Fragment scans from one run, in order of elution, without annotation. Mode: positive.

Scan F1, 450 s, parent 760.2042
223.0469 50
224.0480 12
225.0271 19
266.9842 6
281.0393 13
284.9970 21
285.9988 6
297.0705 14
299.0502 71
300.0522 18
301.0464 12
341.0074 6
355.0612 100
356.0633 41
357.0597 22
359.0205 24
360.0216 6
371.0945 39
372.0936 12
373.0880 9
429.0841 24
430.0839 9

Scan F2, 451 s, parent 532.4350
121.0747 11
123.0896 9
126.0291 21
137.0317 9
152.0477 9
164.0859 19
165.1052 11
192.1175 10
194.1361 17
222.1317 100
223.1364 17
248.1143 20
250.1291 14
252.1450 14
253.1422 26
276.1098 15
336.3161 26
497.4111 8
529.4107 14
530.4118 10
530.4913 35
532.4315 14

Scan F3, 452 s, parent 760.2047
73.0132 7
223.0472 61
224.0482 10
225.0268 17
281.0386 20
282.0389 5
284.9972 23
285.9975 6
297.0709 14
299.0510 72
300.0515 17
301.0500 8
355.0614 100
356.0621 37
357.0597 17
359.0201 21
360.0205 7
371.0929 28
372.0943 10
373.0817 6
429.0843 19
430.0840 7

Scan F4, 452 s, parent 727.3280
507.1937 3
565.2009 10
566.2087 5
593.1926 5
607.2475 35
608.2492 17
609.2452 16
610.2444 4
625.2249 7
635.2452 10
636.2488 4
637.2413 5
667.2688 100
668.2720 43
669.2689 41
670.2711 11
685.4421 5
725.4955 3
727.3228 12

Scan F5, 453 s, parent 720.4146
146.0943 5
209.0596 4
336.1642 5
394.1698 8
440.1757 15
442.1701 4
473.2325 5
474.2216 3
531.2342 9
532.2397 5
573.2864 58
574.2903 25
575.2969 4
591.2563 4
601.2880 9
602.2774 3
633.3068 100
634.3107 44
635.3140 9
717.5241 4
718.4903 5

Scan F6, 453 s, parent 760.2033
223.0471 60
224.0477 11
225.0274 18
226.0267 5
266.9847 5
281.0389 17
284.9979 23
285.9951 5
297.0713 10
299.0505 65
300.0517 19
301.0502 9
355.0611 100
356.0614 36
357.0594 18
359.0184 18
361.0209 5
371.0931 36
372.0940 13
373.0833 9
429.0824 19
430.0837 6

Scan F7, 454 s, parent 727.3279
493.1735 3
507.1892 3
549.2015 3
565.1984 7
567.1966 4
593.1938 4
607.2459 36
608.2507 14
609.2457 11
610.2503 4
625.2197 5
635.2398 12
636.2432 6
637.2446 5
667.2686 100
668.2721 36
669.2687 35
670.2705 14
685.4354 5
725.4870 3
727.3309 7

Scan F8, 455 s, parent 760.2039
223.0471 63
224.0491 12
225.0272 21
266.9865 8
281.0382 17
284.9974 26
285.9998 6
297.0695 11
299.0510 76
300.0519 20
301.0486 9
341.0070 6
355.0609 100
356.0623 34
357.0594 20
359.0204 22
360.0211 7
371.0936 29
372.0948 11
373.0848 7
429.0830 19
430.0833 6

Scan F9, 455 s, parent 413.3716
95.0556 8
97.0351 50
109.0367 100
109.0739 11
110.0403 8
119.0592 5
121.0767 5
123.0538 24
124.0575 6
133.0753 5
145.0776 11
149.1087 8
159.0939 7
163.0892 8
163.1276 8
173.1119 5
177.1065 6
187.1301 5
395.3613 9
398.3679 5
411.3540 16
413.3730 61

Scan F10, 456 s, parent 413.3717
79.0225 4
95.0559 4
97.0352 48
107.0574 4
109.0366 100
110.0398 7
119.0588 5
121.0739 4
123.0545 18
131.0607 4
145.0748 6
149.1075 6
159.0959 5
161.1115 6
163.0892 8
173.1141 6
177.1079 5
191.1246 4
215.1629 5
395.3575 9
411.3603 6
413.3723 37

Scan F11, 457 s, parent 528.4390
95.0553 6
97.0714 10
111.0894 6
129.0440 10
143.0619 15
144.1160 8
157.0798 7
164.0867 7
171.0607 11
199.0561 21
248.1124 13
253.1391 11
276.1114 7
409.3086 8
410.3401 6
413.3361 9
452.4200 6
478.4012 16
496.4125 100
497.4137 39
498.4184 8
528.4401 23

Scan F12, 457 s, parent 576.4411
97.0721 15
105.0411 21
109.0736 19
181.0659 16
221.1037 12
263.1099 14
269.1170 14
319.2137 30
362.3394 12
383.3295 15
474.4232 18
502.4617 18
513.3900 15
530.3939 73
531.3986 42
535.2667 100
536.2588 19
573.4535 24
573.5175 66
574.4546 33
574.5250 19
576.4363 27

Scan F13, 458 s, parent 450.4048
109.0716 4
123.0894 4
134.0752 3
137.0712 3
177.0659 3
261.1230 3
293.1326 4
293.1565 4
293.2704 3
366.3339 3
378.3187 6
384.2610 5
393.1871 4
447.2863 3
450.4045 100

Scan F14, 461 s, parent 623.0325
269.9222 5
287.9354 4
289.9323 4
290.9157 4
331.9443 10
333.9392 5
351.9517 7
353.9475 5
393.9630 19
395.9604 4
413.9695 13
415.9670 12
455.9832 19
457.9805 5
475.9904 18
477.9866 31
478.9876 5
540.0043 82
541.0049 9
558.0155 28
623.0323 100

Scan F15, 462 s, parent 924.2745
223.0483 18
225.0282 6
281.0381 8
284.9984 13
297.0729 9
299.0511 30
300.0502 6
341.0095 7
355.0617 100
356.0630 32
357.0593 17
359.0204 35
360.0230 11
361.0164 7
371.0933 42
372.0951 19
373.0842 9
429.0839 37
430.0828 14
431.0820 6
445.1131 14
446.1147 6

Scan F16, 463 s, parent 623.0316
125.9656 4
269.9235 4
289.9292 6
290.9164 4
291.9289 4
331.9431 10
351.9511 8
353.9479 4
393.9642 17
395.9602 4
413.9715 12
415.9658 11
455.9825 15
457.9802 5
475.9885 18
477.9856 32
478.9786 3
540.0041 89
541.0068 8
558.0152 26
559.0168 4
623.0322 100

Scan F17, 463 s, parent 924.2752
223.0471 17
225.0258 6
281.0381 7
284.9979 15
297.0722 9
299.0501 32
300.0524 9
341.0080 9
355.0612 100
356.0627 37
357.0587 20
359.0211 36
360.0214 12
361.0211 7
371.0934 38
372.0946 14
373.0875 10
429.0822 32
430.0847 14
431.0838 9
445.1154 15
446.1137 5

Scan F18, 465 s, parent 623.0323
125.9652 4
269.9221 4
287.9358 4
289.9314 7
331.9443 7
333.9409 4
351.9531 7
373.9544 4
393.9644 18
395.9600 4
413.9715 12
415.9674 12
455.9841 15
457.9799 6
475.9893 18
477.9852 28
478.9851 4
540.0041 84
541.0068 10
558.0154 22
623.0316 100

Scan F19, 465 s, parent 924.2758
223.0479 20
225.0265 6
239.0790 10
281.0383 7
284.9996 14
297.0705 7
299.0510 30
300.0529 8
341.0095 6
355.0616 100
356.0618 28
357.0591 20
359.0197 40
360.0220 12
361.0184 10
371.0939 41
372.0961 13
373.0875 12
429.0819 37
430.0836 18
431.0780 9
445.1158 15

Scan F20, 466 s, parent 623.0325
289.9314 5
290.9155 4
291.9268 4
331.9452 10
351.9524 9
373.9558 5
393.9657 19
395.9605 4
413.9713 13
415.9669 12
455.9837 16
457.9766 4
475.9900 18
477.9862 34
478.9827 5
540.0038 82
541.0067 10
558.0145 26
559.0219 4
623.0321 100

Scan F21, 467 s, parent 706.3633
123.0149 2
235.1142 3
267.1061 3
277.1283 3
392.1953 5
394.1815 2
407.2662 2
429.0922 2
500.2562 3
622.3358 17
623.3418 6
663.4456 2
703.3793 2
703.4891 10
703.5892 4
704.4919 16
706.3598 100

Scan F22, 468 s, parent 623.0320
269.9244 4
287.9339 4
289.9304 5
329.9493 4
331.9447 12
333.9404 4
351.9515 8
353.9461 5
373.9554 4
393.9639 17
395.9612 5
413.9712 13
415.9669 14
455.9830 16
457.9812 6
475.9901 19
477.9853 36
478.9810 5
540.0044 90
541.0072 8
558.0153 26
623.0312 100

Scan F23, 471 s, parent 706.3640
194.0978 4
207.0812 2
209.0618 3
221.1022 2
235.1131 2
314.1757 3
329.1460 3
343.1624 2
351.1622 2
392.1943 4
393.1926 3
400.1996 2
431.2468 3
486.2395 2
551.3220 3
622.3412 17
623.3394 8
641.4866 2
703.5001 6
704.4852 8
704.5458 6
706.3624 100

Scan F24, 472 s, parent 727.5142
177.0670 1
197.0582 2
223.0754 1
237.0628 5
251.1073 1
255.1059 2
329.1473 2
407.1975 1
475.3087 2
555.4592 2
556.4321 2
641.4752 20
642.4780 10
643.4763 3
669.4476 2
685.4341 15
686.4386 6
687.4453 2
724.5013 2
724.5787 3
725.5923 4
727.5139 100

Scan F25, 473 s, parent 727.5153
123.0152 2
193.0647 2
207.0856 2
237.0620 6
251.1115 1
453.3364 1
475.3051 2
497.2715 1
555.4329 2
556.4429 2
641.4778 25
642.4805 12
643.4792 3
669.5773 2
685.4379 14
686.4438 8
687.4664 1
724.5078 2
724.6127 2
725.5245 2
725.5912 3
727.5157 100

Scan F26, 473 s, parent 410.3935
95.0556 4
123.0157 6
124.9952 4
163.0534 5
193.0662 5
195.0789 6
209.0600 8
221.0958 5
223.0767 7
235.1111 4
254.2719 11
264.2563 19
282.2650 56
282.3055 7
283.2697 7
293.1535 4
308.1662 11
310.3002 100
311.3021 23
351.1745 8
352.3495 5
408.4020 4

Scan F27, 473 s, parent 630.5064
98.0298 7
116.0434 17
120.0156 3
197.0582 3
374.2589 100
375.2622 22
376.2672 5
627.5560 3
628.4749 3
628.5254 5
630.5132 14

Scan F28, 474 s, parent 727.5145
137.0324 1
223.0763 1
237.0623 10
238.0633 2
293.1221 1
295.1823 1
453.3317 1
555.4407 3
641.4765 28
642.4785 9
643.4884 2
669.5584 1
685.4370 33
686.4412 15
687.4415 4
724.5510 1
724.5968 1
725.6021 1
727.5138 100

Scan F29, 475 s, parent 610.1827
73.0138 17
149.0200 16
167.0347 18
221.0672 22
239.0794 48
266.9865 10
281.0385 19
284.9984 46
285.9977 10
299.0500 44
344.9688 12
355.0613 100
356.0619 38
357.0583 25
400.9873 10
401.9814 12
415.0305 17
418.9881 17
419.9882 10
503.2428 10
607.3119 16
607.4775 12

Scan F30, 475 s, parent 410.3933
163.0549 5
177.0654 4
179.0845 4
195.0795 5
197.0574 8
209.0641 6
223.0812 7
237.0942 6
254.2710 6
264.2563 17
265.2551 6
279.1441 4
282.2670 53
283.2699 9
283.3045 6
310.1606 9
310.3006 100
311.3033 20
312.3127 5
351.1600 5
351.2003 5
408.3637 7

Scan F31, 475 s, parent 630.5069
98.0292 4
116.0428 17
123.0164 4
137.0335 10
191.0524 5
195.0821 6
207.0827 4
238.1300 4
255.1088 5
311.1351 5
327.1312 6
329.1453 6
341.1460 5
355.0595 6
356.0628 4
359.0180 5
374.2588 100
375.2639 30
627.4943 10
628.4763 6
628.5434 8
630.5084 24

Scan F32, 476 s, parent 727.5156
237.0633 7
641.4774 13
642.4847 4
685.4365 100
686.4417 45
687.4441 10
727.5129 39

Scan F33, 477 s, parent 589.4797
181.0622 3
193.0640 4
211.0779 2
255.1076 2
291.1781 6
292.1810 2
317.1641 2
319.2124 3
333.2324 48
334.2352 5
547.4298 6
548.4374 3
586.4329 3
586.5264 5
587.2979 3
587.4258 4
587.4683 12
587.5377 4
589.4786 100

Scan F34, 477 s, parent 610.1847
123.0163 13
149.0218 17
167.0341 13
221.0686 11
237.0974 10
239.0795 48
284.9983 48
299.0513 46
300.0481 10
355.0602 100
356.0596 24
357.0619 30
415.0312 11
418.9879 11
503.2432 15
504.2442 13
521.2545 12
607.2928 19
607.4660 9
608.3044 9
608.4801 9
608.5213 11

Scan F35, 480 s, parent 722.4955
495.2628 11
496.2657 3
551.3263 12
552.3304 4
607.3919 10
608.3947 5
663.4543 7
685.4374 100
686.4414 25

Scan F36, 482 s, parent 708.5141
237.0976 7
338.3334 8
398.2696 8
439.1987 13
495.2626 71
496.2708 20
497.2647 6
498.2953 16
551.3256 79
552.3283 28
607.3913 82
608.3945 24
609.3900 6
622.3447 12
623.3426 6
663.4567 53
664.4616 27
665.4562 7
676.5012 5
687.4729 6
705.5564 6
706.3652 100

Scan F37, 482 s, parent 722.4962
495.2617 11
551.3284 12
552.3295 4
607.3902 9
608.3951 4
663.4525 6
664.4569 4
685.4375 100
686.4401 22

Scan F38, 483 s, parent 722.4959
495.2630 10
551.3275 13
552.3299 4
607.3918 11
608.3942 5
663.4540 5
664.4589 3
685.4376 100
686.4404 26

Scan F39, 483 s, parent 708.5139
126.1036 6
181.0620 6
338.3331 10
398.2753 7
439.1986 17
495.2619 82
496.2612 22
498.2945 16
500.2946 7
551.3279 100
552.3281 30
553.3392 10
607.3915 97
608.3926 38
609.3954 6
622.3390 8
663.4539 69
664.4582 35
665.4579 6
676.4999 13
705.5696 6
706.3642 51

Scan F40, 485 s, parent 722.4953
495.2634 12
496.2656 3
551.3267 13
552.3289 4
607.3909 11
608.3932 5
663.4534 7
664.4608 3
685.4371 100
686.4406 25

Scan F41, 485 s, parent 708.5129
226.1243 7
338.3329 7
398.2758 8
439.1964 15
440.2051 4
495.2643 80
496.2652 30
498.2942 15
499.2986 4
500.2963 5
551.3259 100
552.3322 37
607.3892 93
608.3943 30
609.3951 5
622.3467 8
652.4750 6
663.4549 67
664.4564 35
665.4594 7
687.4778 7
706.3645 52

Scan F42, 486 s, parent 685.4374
276.1096 1
685.4376 100

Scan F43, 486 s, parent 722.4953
495.2640 10
551.3270 11
552.3300 5
607.3905 10
608.3909 4
663.4536 6
685.4371 100
686.4408 24

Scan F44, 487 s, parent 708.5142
338.3338 22
439.1964 18
495.2634 93
496.2681 25
498.2961 32
499.2909 9
500.2980 8
551.3291 98
552.3300 29
553.3311 11
607.3921 100
608.3903 41
609.4017 11
622.3402 5
652.4815 8
663.4545 66
664.4565 35
665.4553 12
687.4757 10
705.5175 5
706.3624 55
706.5361 6

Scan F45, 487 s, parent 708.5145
226.1288 13
237.0948 7
251.2213 12
338.3346 21
439.2026 20
440.2044 13
495.2638 83
496.2635 33
497.2701 7
498.2937 47
499.2979 15
551.3280 90
552.3278 33
607.3922 100
608.3968 40
609.3980 10
622.3291 10
652.4723 10
663.4583 48
664.4524 25
665.4523 8
706.3602 74

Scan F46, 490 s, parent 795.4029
178.0697 6
193.0688 7
223.0796 7
238.1252 7
359.0206 7
483.0964 23
485.1077 49
486.1092 23
487.1111 12
497.1071 36
498.1162 64
499.1120 36
500.1153 11
515.1270 21
530.1106 100
531.1097 53
532.1108 37
533.1106 6
534.1047 6
777.3903 8
778.3920 10
795.4012 58

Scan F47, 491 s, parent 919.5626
477.2634 15
491.2364 10
506.2699 11
507.2702 9
518.2336 8
519.2335 8
531.2443 8
535.2380 11
536.2375 10
563.2573 17
564.2635 10
578.2877 52
579.2938 13
591.2604 15
592.2657 10
604.2643 16
605.2651 8
622.2821 30
623.2825 17
901.5565 24
902.5598 25
919.5635 100

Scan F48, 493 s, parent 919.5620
477.2651 8
491.2447 8
492.2484 8
506.2637 12
518.2326 7
535.2693 9
536.2433 10
563.2647 20
564.2661 9
578.2875 36
579.2983 10
591.2585 12
592.2687 7
604.2703 12
609.2701 10
622.2769 34
623.2861 12
651.2858 9
901.5515 19
902.5574 23
903.5661 8
919.5600 100

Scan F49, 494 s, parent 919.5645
477.2640 14
478.2638 7
503.2454 6
506.2657 13
518.2291 10
519.2759 5
535.2584 10
536.2397 9
563.2678 19
564.2640 11
578.2888 26
579.2931 16
591.2553 19
592.2634 8
604.2657 11
609.2695 8
622.2771 32
623.2812 13
901.5465 22
902.5562 30
903.5536 11
919.5638 100

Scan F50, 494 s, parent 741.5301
123.0153 2
223.0741 1
255.1097 1
409.2193 2
437.1805 1
569.4530 2
655.4908 10
656.4944 7
657.4969 3
683.5478 1
739.3499 2
739.6167 1
739.6605 2
741.5294 100

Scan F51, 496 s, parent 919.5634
477.2625 10
491.2410 7
506.2677 11
518.2284 9
519.2710 6
535.2296 8
536.2428 11
563.2628 15
564.2694 6
578.2880 29
579.2891 15
591.2575 28
592.2639 11
604.2651 8
605.2687 6
622.2798 26
623.2808 10
651.2822 8
901.5484 18
902.5541 14
903.5562 10
919.5624 100

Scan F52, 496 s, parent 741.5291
209.0691 2
295.1407 2
329.1456 2
351.1745 1
367.1581 1
397.1792 1
462.2605 1
569.4620 1
570.4584 1
655.4909 16
656.4958 11
657.4987 3
738.4924 1
738.5634 2
739.5502 2
739.6451 2
741.5294 100

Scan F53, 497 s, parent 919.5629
477.2607 15
491.2369 9
503.2435 7
506.2655 15
518.2300 8
535.2427 9
536.2382 11
563.2651 20
564.2701 11
578.2875 41
579.2897 18
591.2603 39
592.2652 15
604.2675 9
622.2800 27
623.2847 11
651.2811 7
677.2949 10
901.5516 27
902.5581 21
903.5571 9
919.5607 100

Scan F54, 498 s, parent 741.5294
137.0338 2
209.0572 2
237.0944 1
655.4906 16
656.4961 10
657.5016 2
681.6269 1
685.4309 1
686.4470 1
739.3474 2
739.5726 2
739.6693 2
741.5282 100

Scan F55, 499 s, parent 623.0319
165.1068 9
207.1204 28
287.9361 6
289.9287 6
310.2062 18
311.9345 6
329.9470 6
331.9460 7
338.2032 10
351.9529 8
393.9639 18
413.9727 14
415.9660 13
455.9810 20
457.9794 5
475.9880 23
477.9850 40
540.0037 86
541.0083 13
558.0127 24
620.5079 6
623.0310 100

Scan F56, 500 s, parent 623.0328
125.9646 7
165.1054 6
191.0889 7
207.1199 29
269.9229 7
289.9294 8
310.2061 25
331.9435 12
333.9403 7
339.2091 6
351.9515 9
393.9632 21
413.9713 14
415.9689 14
455.9831 20
475.9899 22
477.9836 40
540.0043 86
541.0060 11
558.0122 30
621.5092 6
623.0322 100

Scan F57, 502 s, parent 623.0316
125.9660 4
165.1068 6
207.1197 16
208.1241 4
267.9295 4
310.2052 13
329.9503 4
331.9436 10
351.9534 8
393.9623 17
395.9644 4
413.9732 15
415.9636 12
455.9809 17
457.9785 6
475.9878 17
477.9858 33
540.0049 78
541.0058 9
558.0159 29
559.0223 4
623.0307 100

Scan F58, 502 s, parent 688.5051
120.0151 2
149.0208 2
359.0224 3
360.0199 3
361.0226 2
392.1890 26
393.1943 5
394.1841 9
431.0775 2
685.4377 54
686.4415 27
686.5701 2
688.5051 100

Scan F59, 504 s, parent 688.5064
120.0161 2
138.0288 1
225.0270 2
239.0796 2
240.0796 1
308.1668 2
356.2123 1
359.0174 2
360.0166 1
361.0143 2
392.1909 26
393.1927 5
394.1871 7
395.1901 2
429.0812 1
430.0845 2
685.4376 39
685.5137 1
685.5748 2
686.4376 21
686.5720 1
688.5059 100

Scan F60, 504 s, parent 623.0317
207.1176 9
310.2056 7
311.9365 4
331.9407 11
351.9491 6
352.9399 6
393.9634 23
413.9695 9
415.9681 11
455.9829 14
457.9799 5
475.9891 17
477.9881 32
540.0042 89
541.0123 8
558.0154 23
620.5084 5
623.0322 100

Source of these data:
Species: Moorena bouillonii
Mass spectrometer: impact HD
Study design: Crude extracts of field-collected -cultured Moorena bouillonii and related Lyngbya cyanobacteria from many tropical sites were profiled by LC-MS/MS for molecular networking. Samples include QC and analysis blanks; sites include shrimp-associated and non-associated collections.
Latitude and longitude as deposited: 15.16 N, 145.76 E
Material: cyanobacterial biomass
Extract: dichloromethane-methanol (2:1)
Setting: Saipan
Shrimp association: shrimp
Dataset: Moorena bouillonii extracts
Accession: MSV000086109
